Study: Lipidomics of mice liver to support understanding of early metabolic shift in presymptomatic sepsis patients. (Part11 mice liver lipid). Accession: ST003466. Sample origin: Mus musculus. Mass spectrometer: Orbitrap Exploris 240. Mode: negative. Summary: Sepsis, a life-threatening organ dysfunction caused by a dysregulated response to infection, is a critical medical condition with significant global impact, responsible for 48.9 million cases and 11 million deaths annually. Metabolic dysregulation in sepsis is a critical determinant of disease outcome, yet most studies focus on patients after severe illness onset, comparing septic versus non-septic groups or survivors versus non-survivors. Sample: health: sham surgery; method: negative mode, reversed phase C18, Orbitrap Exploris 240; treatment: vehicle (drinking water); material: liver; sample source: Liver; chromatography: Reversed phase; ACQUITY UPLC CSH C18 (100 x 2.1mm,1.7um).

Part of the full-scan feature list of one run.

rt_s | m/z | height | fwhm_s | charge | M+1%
752 | 1067.127 | 1.7e5 | 14 | - | -
752 | 1069.131 | 1.6e5 | 16 | 1 | 76
753 | 1139.154 | 2.4e5 | 10 | 1 | 86
753 | 1086.214 | 2.3e5 | 10 | - | -
753 | 822.578 | 1.5e5 | 14 | - | -
756 | 829.644 | 2.0e5 | 13 | - | -
757 | 1053.170 | 3.1e5 | 14 | - | -
758 | 897.153 | 1.5e5 | 19 | - | -
759 | 1051.173 | 2.8e5 | 10 | 1 | 91
761 | 1008.165 | 2.1e5 | 11 | - | -
762 | 570.847 | 1.9e5 | 121 | - | -
762 | 893.155 | 6.3e5 | 19 | - | -
762 | 1024.178 | 3.5e5 | 14 | - | -
762 | 1086.162 | 3.3e5 | 11 | - | -
762 | 896.154 | 2.7e5 | 16 | - | -
762 | 1032.188 | 2.5e5 | 12 | - | -
762 | 203.087 | 1.7e5 | 23 | - | -
762 | 502.859 | 1.7e5 | 155 | - | -
764 | 794.570 | 4.1e5 | 13 | 1 | 56
764 | 1009.162 | 1.7e5 | 6 | 1 | 43
764 | 1092.058 | 1.0e6 | 12 | 1 | 73
764 | 1102.088 | 9.0e5 | 12 | - | -
764 | 1005.169 | 8.7e5 | 12 | 1 | 56
764 | 1100.089 | 7.2e5 | 12 | - | -
764 | 1090.060 | 6.6e5 | 12 | 1 | 87
764 | 1105.084 | 2.2e5 | 12 | - | -
766 | 207.837 | 3.1e5 | 22 | - | -
766 | 205.840 | 2.7e5 | 23 | - | -
766 | 215.868 | 1.8e5 | 18 | - | -
768 | 248.900 | 1.5e5 | 156 | - | -
772 | 610.541 | 1.9e5 | 14 | 1 | 52
774 | 882.622 | 3.5e5 | 16 | 1 | 51
779 | 1057.089 | 2.6e5 | 8 | 1 | 83
779 | 1055.091 | 2.4e5 | 8 | - | -
780 | 1102.088 | 1.2e6 | 9 | 1 | 66
780 | 1100.089 | 1.0e6 | 9 | 1 | 94
780 | 1094.056 | 5.8e5 | 7 | - | -
780 | 1110.120 | 3.1e5 | 10 | 1 | 109
780 | 1152.022 | 2.1e5 | 8 | - | -
780 | 1163.052 | 1.6e5 | 7 | - | -
781 | 1056.091 | 2.3e5 | 9 | - | -
782 | 1033.186 | 3.1e5 | 9 | - | -
782 | 1053.168 | 1.7e5 | 12 | 1 | 83
782 | 1151.022 | 1.6e5 | 5 | - | -
782 | 1029.193 | 1.4e6 | 9 | 1 | 101
782 | 1024.178 | 3.5e5 | 9 | - | -
782 | 1127.170 | 2.6e5 | 10 | 1 | 73
782 | 1162.052 | 2.3e5 | 7 | - | -
782 | 1153.023 | 1.5e5 | 8 | 1 | 78
783 | 1079.188 | 1.4e6 | 10 | 1 | 99
783 | 1144.135 | 4.7e5 | 7 | 1 | 41
783 | 1037.195 | 2.0e5 | 8 | 1 | 93
784 | 1142.145 | 9.8e5 | 9 | - | -
784 | 1062.139 | 6.6e5 | 10 | - | -
784 | 1064.138 | 6.6e5 | 10 | 1 | 75
784 | 879.142 | 5.8e5 | 9 | 1 | 38
784 | 1034.184 | 2.1e5 | 8 | 1 | 69
784 | 1088.156 | 4.4e5 | 6 | 1 | 84
784 | 1160.052 | 1.6e5 | 7 | 1 | 90
785 | 681.512 | 4.5e5 | 6 | 1 | 37
786 | 325.184 | 4.1e5 | 9 | - | -
786 | 1180.207 | 3.5e5 | 6 | 1 | 53
786 | 752.341 | 3.3e5 | 5 | 1 | 52
786 | 753.473 | 3.2e5 | 5 | 1 | 43
786 | 494.244 | 2.3e5 | 6 | - | -
786 | 1121.207 | 1.8e5 | 5 | - | -
786 | 297.153 | 1.6e5 | 11 | - | -
786 | 762.369 | 1.4e5 | 5 | 1 | 37
786 | 756.335 | 1.4e5 | 5 | - | -
787 | 1229.205 | 4.6e5 | 6 | 1 | 123
787 | 1151.188 | 3.5e5 | 6 | 1 | 98
787 | 917.185 | 2.8e5 | 3 | 1 | 78
787 | 1146.091 | 2.5e5 | 4 | - | -
787 | 1156.186 | 2.5e5 | 6 | - | -
787 | 607.328 | 2.0e5 | 5 | 1 | 35
787 | 1350.137 | 1.8e5 | 3 | 1 | 103
787 | 639.127 | 2.8e5 | 3 | - | -
787 | 1086.218 | 1.7e5 | 4 | - | -
787 | 1217.144 | 1.5e5 | 5 | 1 | 105
788 | 1291.169 | 4.5e5 | 3 | 1 | 56
788 | 685.170 | 3.2e5 | 3 | - | -
788 | 1289.170 | 2.8e5 | 4 | - | -
788 | 1223.183 | 2.8e5 | 4 | - | -
788 | 794.571 | 1.6e5 | 3 | - | -
788 | 743.139 | 1.6e5 | 3 | - | -
789 | 1190.157 | 8.2e5 | 10 | - | -
789 | 1237.144 | 5.8e5 | 10 | - | -
790 | 201.071 | 1.3e6 | 5 | - | -
790 | 298.047 | 1.2e6 | 5 | - | -
790 | 1121.259 | 1.1e6 | 5 | - | -
790 | 299.044 | 9.4e5 | 4 | - | -
790 | 378.918 | 7.3e5 | 6 | - | -
790 | 1212.263 | 6.1e5 | 5 | - | -
790 | 1196.157 | 5.9e5 | 6 | 1 | 114
790 | 1214.252 | 5.8e5 | 6 | 1 | 99
790 | 1211.263 | 4.6e5 | 6 | - | -
790 | 1113.253 | 4.2e5 | 5 | - | -
791 | 953.122 | 1.3e6 | 4 | - | -
791 | 1199.161 | 1.2e6 | 3 | - | -
791 | 304.914 | 1.1e6 | 170 | - | -
791 | 1133.250 | 1.1e6 | 4 | 1 | 78
791 | 803.194 | 8.2e5 | 4 | - | -
791 | 227.495 | 7.0e5 | 4 | - | -
791 | 1219.218 | 7.0e5 | 6 | - | -
791 | 440.889 | 5.4e5 | 52 | - | -
791 | 1198.183 | 5.4e5 | 6 | - | -
791 | 288.936 | 5.2e5 | 138 | - | -
791 | 203.074 | 1.5e6 | 5 | - | -
791 | 954.122 | 1.4e6 | 4 | 1 | 72
791 | 1163.214 | 8.0e5 | 5 | - | -
791 | 1201.155 | 7.5e5 | 5 | 1 | 89
791 | 1212.157 | 7.3e5 | 20 | - | -
791 | 877.210 | 7.2e5 | 5 | 1 | 78
791 | 1227.149 | 6.9e5 | 6 | 1 | 68
792 | 935.111 | 1.1e6 | 5 | 1 | 83
792 | 981.116 | 8.0e5 | 5 | 1 | 98
792 | 1238.144 | 6.5e5 | 9 | - | -
792 | 1191.157 | 5.6e5 | 5 | - | -
793 | 1180.123 | 1.3e6 | 8 | 1 | 73
793 | 1062.140 | 8.8e5 | 5 | - | -
793 | 770.570 | 6.2e5 | 7 | - | -
794 | 993.203 | 3.5e5 | 3 | - | -
794 | 926.610 | 2.5e5 | 3 | - | -
794 | 377.273 | 2.4e5 | 21 | - | -
795 | 1221.186 | 5.0e5 | 6 | 1 | 106
795 | 992.206 | 3.2e5 | 3 | - | -
795 | 325.184 | 3.2e5 | 23 | - | -
795 | 1201.127 | 1.6e5 | 6 | - | -
795 | 996.080 | 1.5e5 | 7 | - | -
796 | 1088.129 | 1.3e6 | 12 | - | -
796 | 843.659 | 8.0e5 | 5 | 1 | 43
796 | 1292.166 | 6.8e5 | 14 | - | -
796 | 1211.156 | 5.0e5 | 15 | - | -
796 | 1225.178 | 2.4e5 | 7 | - | -
797 | 1213.155 | 7.8e5 | 20 | 1 | 77
797 | 1223.184 | 5.9e5 | 7 | - | -
797 | 862.558 | 4.1e5 | 4 | - | -
797 | 911.646 | 2.5e5 | 3 | - | -
797 | 1290.172 | 7.7e5 | 14 | - | -
797 | 817.644 | 7.0e5 | 5 | 1 | 38
797 | 949.163 | 6.2e5 | 7 | 1 | 78
797 | 1039.208 | 3.0e5 | 8 | 1 | 86
797 | 820.586 | 2.8e5 | 5 | - | -
797 | 311.169 | 2.6e5 | 20 | - | -
797 | 1057.225 | 2.4e5 | 5 | - | -
797 | 1035.180 | 2.1e5 | 6 | - | -
797 | 1008.166 | 2.0e5 | 3 | - | -
797 | 1009.128 | 1.6e5 | 4 | 1 | 78
798 | 1083.183 | 9.1e5 | 8 | 1 | 47
798 | 1274.246 | 2.4e5 | 3 | - | -
798 | 1219.133 | 1.5e5 | 7 | - | -
799 | 1293.162 | 5.9e5 | 14 | 1 | 62
799 | 1032.185 | 4.5e5 | 4 | 1 | 90
799 | 371.066 | 2.4e5 | 5 | - | -
799 | 885.634 | 1.9e5 | 5 | - | -
799 | 1242.166 | 1.8e5 | 7 | - | -
799 | 1146.103 | 1.6e5 | 7 | - | -
799 | 210.950 | 3.1e5 | 20 | - | -
800 | 1291.168 | 8.6e5 | 14 | - | -
800 | 1289.172 | 7.4e5 | 11 | - | -
800 | 1236.155 | 4.7e5 | 14 | - | -
800 | 493.242 | 3.8e5 | 17 | - | -
800 | 1043.189 | 2.5e5 | 14 | - | -
800 | 299.002 | 2.0e5 | 20 | - | -
800 | 206.973 | 1.4e6 | 23 | - | -
800 | 1233.192 | 1.0e6 | 12 | - | -
800 | 1100.194 | 3.1e5 | 9 | - | -
800 | 1147.095 | 1.8e5 | 7 | - | -
801 | 1174.197 | 3.8e5 | 12 | - | -
801 | 341.049 | 2.0e5 | 14 | - | -
801 | 817.158 | 1.7e5 | 4 | - | -
802 | 1182.204 | 3.5e5 | 8 | - | -
802 | 1117.056 | 1.6e5 | 5 | - | -
802 | 1094.151 | 4.6e5 | 5 | 1 | 105
802 | 256.955 | 3.3e5 | 16 | - | -
802 | 609.558 | 2.6e5 | 6 | - | -
802 | 1161.143 | 1.9e5 | 10 | - | -
802 | 838.557 | 1.8e5 | 5 | - | -
803 | 1155.186 | 1.1e6 | 16 | - | -
803 | 1161.220 | 9.7e5 | 3 | - | -
803 | 1017.197 | 7.6e5 | 7 | - | -
803 | 770.570 | 6.1e5 | 4 | - | -
803 | 1027.105 | 4.5e5 | 5 | - | -
803 | 884.639 | 3.2e5 | 6 | - | -
803 | 1241.168 | 2.7e5 | 14 | - | -
803 | 1101.194 | 2.2e5 | 8 | - | -
804 | 1216.153 | 4.0e5 | 11 | - | -
804 | 1161.056 | 3.5e5 | 5 | 1 | 109
804 | 1160.054 | 2.9e5 | 5 | - | -
804 | 846.622 | 2.9e5 | 7 | - | -
804 | 227.497 | 2.6e5 | 5 | - | -
804 | 1115.135 | 2.6e5 | 6 | - | -
804 | 982.118 | 2.4e5 | 3 | - | -
804 | 981.118 | 2.4e5 | 3 | - | -
804 | 802.575 | 7.1e5 | 4 | - | -
804 | 778.576 | 6.7e5 | 5 | 1 | 55
804 | 953.126 | 6.4e5 | 5 | 1 | 83
804 | 1234.180 | 5.7e5 | 8 | - | -
804 | 1093.150 | 5.2e5 | 5 | - | -
804 | 1225.183 | 2.4e5 | 5 | - | -
